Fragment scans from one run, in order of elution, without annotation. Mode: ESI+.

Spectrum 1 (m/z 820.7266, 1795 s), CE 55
92.008 905
98.007 999
233.160 997
440.657 979

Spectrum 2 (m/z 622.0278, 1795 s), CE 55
61.990 768
73.086 815
74.060 773
512.510 999
566.133 968

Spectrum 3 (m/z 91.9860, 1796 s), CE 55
56.869 999
79.109 903

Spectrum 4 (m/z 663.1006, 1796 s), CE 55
87.888 824
248.222 956
256.002 930
349.271 978
536.448 934
611.691 999

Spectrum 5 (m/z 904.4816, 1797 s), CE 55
115.928 824
421.772 912
542.266 999

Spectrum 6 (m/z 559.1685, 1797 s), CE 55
70.962 826
81.017 844
112.887 882
192.986 899
545.565 999

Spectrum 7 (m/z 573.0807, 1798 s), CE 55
53.949 684
203.252 788
329.717 999
463.106 931

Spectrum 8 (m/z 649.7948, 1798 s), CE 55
104.038 858
137.120 865
149.033 862
301.338 840
346.289 999

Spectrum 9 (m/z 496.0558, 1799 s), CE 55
63.641 668
68.503 721
87.469 757
98.483 859
99.980 727
103.339 798
128.102 816
162.500 875
166.040 855
184.330 999
187.285 897
188.385 942

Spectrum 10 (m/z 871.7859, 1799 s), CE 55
63.894 965
146.940 849
155.109 853
212.862 999
219.269 944
538.328 952

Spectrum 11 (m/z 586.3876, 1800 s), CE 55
51.441 626
52.800 512
55.646 534
70.138 630
80.628 610
111.313 999
114.552 661
199.037 615
210.030 636

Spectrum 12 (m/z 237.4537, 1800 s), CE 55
54.183 808
60.944 961
110.771 850
116.335 999
124.936 999

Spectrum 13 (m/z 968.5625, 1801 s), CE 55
247.148 860
247.783 876
311.991 798
354.425 836
377.867 936
461.814 999
527.501 902

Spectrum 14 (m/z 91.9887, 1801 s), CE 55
52.794 972
53.245 836
59.790 774
75.542 940
79.874 999

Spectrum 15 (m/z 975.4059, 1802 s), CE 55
106.054 871
154.815 964
458.465 980
667.438 999

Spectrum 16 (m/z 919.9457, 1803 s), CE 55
72.467 715
89.202 656
136.031 727
555.672 999

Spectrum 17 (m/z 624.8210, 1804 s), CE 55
89.837 708
103.915 778
109.636 772
121.517 795
132.802 701
195.398 790
225.871 779
236.709 999
259.544 801

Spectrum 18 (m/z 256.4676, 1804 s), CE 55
51.440 820
54.813 669
56.598 779
59.455 746
77.088 733
87.155 781
88.117 935
96.773 906
230.283 999

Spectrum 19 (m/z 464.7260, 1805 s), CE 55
64.017 712
79.924 832
111.052 999
117.912 995
202.092 981

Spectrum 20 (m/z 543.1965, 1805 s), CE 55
54.384 645
63.583 710
63.641 673
65.585 779
72.289 738
72.293 647
73.773 663
75.206 660
92.067 793
171.652 791
534.201 999

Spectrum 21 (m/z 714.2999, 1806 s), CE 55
51.948 730
200.860 914
288.955 999
464.052 923

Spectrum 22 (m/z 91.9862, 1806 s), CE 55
59.038 999

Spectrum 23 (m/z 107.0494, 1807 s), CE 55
53.360 890
55.796 901
56.557 965
104.007 999

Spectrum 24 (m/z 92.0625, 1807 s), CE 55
51.486 999
61.371 958
67.636 956
68.446 950
70.813 927

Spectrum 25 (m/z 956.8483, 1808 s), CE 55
159.893 728
224.114 746
295.979 999
709.081 807
777.396 989
801.733 905
812.743 874
937.855 967
941.181 859

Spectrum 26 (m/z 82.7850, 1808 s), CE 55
53.479 988
56.145 988
59.897 875
79.615 999

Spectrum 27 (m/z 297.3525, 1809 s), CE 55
80.108 999
105.877 938
174.943 846
245.018 915
277.061 955
291.152 876

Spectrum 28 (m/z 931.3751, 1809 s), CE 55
91.506 845
92.606 923
115.637 999
115.715 887
217.883 961
313.833 956
384.997 976

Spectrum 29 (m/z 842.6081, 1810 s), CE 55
68.964 632
94.936 708
204.985 937
205.973 898
220.960 730
296.892 829
316.178 789
534.458 892
565.481 815
630.020 999

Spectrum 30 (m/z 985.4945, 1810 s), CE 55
142.086 775
228.019 801
383.888 833
408.955 999
566.952 789

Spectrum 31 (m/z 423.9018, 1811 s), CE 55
50.304 672
62.197 757
137.018 999
244.988 875

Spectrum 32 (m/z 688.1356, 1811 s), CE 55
111.899 796
219.246 999
305.002 786
671.716 917

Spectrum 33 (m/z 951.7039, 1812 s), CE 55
74.065 749
363.273 941
375.275 843
458.969 968
765.304 999

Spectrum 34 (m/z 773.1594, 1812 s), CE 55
87.075 609
126.903 999
132.095 719
567.167 776
665.823 641

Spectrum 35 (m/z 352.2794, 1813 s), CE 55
50.478 838
56.611 986
67.090 960
130.643 975
179.383 999

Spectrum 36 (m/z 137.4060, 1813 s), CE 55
51.033 839
57.265 876
67.602 930
93.156 999
127.342 879
134.336 848

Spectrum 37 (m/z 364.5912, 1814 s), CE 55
67.016 901
68.090 879
90.947 741
91.076 898
281.170 999

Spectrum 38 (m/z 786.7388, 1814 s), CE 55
58.968 603
65.905 706
92.972 858
149.879 816
205.836 942
408.759 914
552.604 896
608.615 999

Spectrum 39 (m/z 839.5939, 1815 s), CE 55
121.098 999
237.050 933
302.760 915
452.709 991

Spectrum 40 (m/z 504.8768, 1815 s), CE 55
57.572 935
66.447 772
68.182 755
75.253 802
76.288 881
78.380 799
89.831 801
92.174 959
102.825 831
104.793 834
112.752 906
269.394 999

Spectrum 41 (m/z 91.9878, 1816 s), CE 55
61.106 852
68.040 962
75.566 906
83.191 999

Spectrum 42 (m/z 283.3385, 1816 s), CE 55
59.408 973
64.128 737
87.700 999
153.826 959
195.163 925
248.640 897

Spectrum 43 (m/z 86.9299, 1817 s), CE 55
52.070 764
52.934 939
52.961 999
69.918 866
74.091 851
82.110 855

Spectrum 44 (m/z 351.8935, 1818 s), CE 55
50.759 728
57.909 849
76.741 943
103.402 999
129.383 908
138.799 780
150.391 876
156.258 998
156.871 927
301.914 921

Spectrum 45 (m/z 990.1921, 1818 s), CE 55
100.881 771
122.044 796
226.052 883
332.825 860
358.042 910
466.368 794
568.632 999
975.888 966

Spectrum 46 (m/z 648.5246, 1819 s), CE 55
65.971 724
115.085 736
187.119 904
430.208 999
562.649 839
578.827 927
634.647 848

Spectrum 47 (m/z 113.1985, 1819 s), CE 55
64.981 801
74.407 850
89.207 999
105.610 853

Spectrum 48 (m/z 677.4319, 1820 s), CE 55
56.206 691
58.801 999
62.456 757
197.381 763
309.647 867
320.209 884
646.835 949

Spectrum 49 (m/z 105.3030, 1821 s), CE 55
53.267 624
53.702 700
58.346 624
61.234 763
68.156 999
72.631 747
84.417 768
87.664 686
89.420 875
94.526 678
99.437 754

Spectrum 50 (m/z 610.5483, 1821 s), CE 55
66.902 729
127.109 768
202.930 999
577.359 959

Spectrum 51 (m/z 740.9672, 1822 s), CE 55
208.762 798
241.984 850
287.818 873
339.385 868
507.704 999

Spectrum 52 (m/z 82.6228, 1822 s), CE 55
50.542 667
56.651 779
60.614 999
62.801 781
69.391 802

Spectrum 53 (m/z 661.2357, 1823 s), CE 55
56.367 729
61.546 732
71.868 716
100.744 703
193.551 895
195.712 942
281.386 999
282.663 754
290.701 761
464.446 838

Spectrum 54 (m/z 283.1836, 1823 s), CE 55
70.217 894
70.475 999
71.900 886
89.582 932
128.259 958

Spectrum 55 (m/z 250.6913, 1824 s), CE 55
61.681 741
80.654 834
81.407 714
91.519 999
247.891 828

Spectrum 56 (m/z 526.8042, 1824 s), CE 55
163.090 786
247.274 837
260.242 874
318.779 974
347.243 999

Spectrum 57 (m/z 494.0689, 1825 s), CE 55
56.802 699
59.370 676
73.381 852
95.967 999
188.122 827

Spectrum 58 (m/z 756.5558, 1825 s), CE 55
220.158 899
238.019 959
260.730 992
289.306 928
358.387 996
437.985 999

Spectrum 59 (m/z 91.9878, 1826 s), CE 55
54.352 999
61.296 911
69.404 971

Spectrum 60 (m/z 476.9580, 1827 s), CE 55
87.029 866
107.873 792
189.950 948
467.121 999

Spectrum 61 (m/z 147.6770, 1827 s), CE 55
53.662 939
64.976 937
117.736 999

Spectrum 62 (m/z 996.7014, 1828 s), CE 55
133.999 854
219.062 900
459.957 967
521.675 866
737.789 999

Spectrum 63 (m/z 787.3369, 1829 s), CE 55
79.044 819
83.373 919
212.418 819
219.636 839
418.439 984
721.256 999

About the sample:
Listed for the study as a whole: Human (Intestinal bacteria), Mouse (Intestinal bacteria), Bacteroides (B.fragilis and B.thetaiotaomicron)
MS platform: Thermo Q-Exactive HF
Preparation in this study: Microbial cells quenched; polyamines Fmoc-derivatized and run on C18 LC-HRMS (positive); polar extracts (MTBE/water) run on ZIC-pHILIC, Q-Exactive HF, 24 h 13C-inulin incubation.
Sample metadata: time: 24 h; method: Fmoc-derivatization-LC-HRMS; treatment: 13C-labelled inulin tracer; material: culture medium supernatant
Dataset: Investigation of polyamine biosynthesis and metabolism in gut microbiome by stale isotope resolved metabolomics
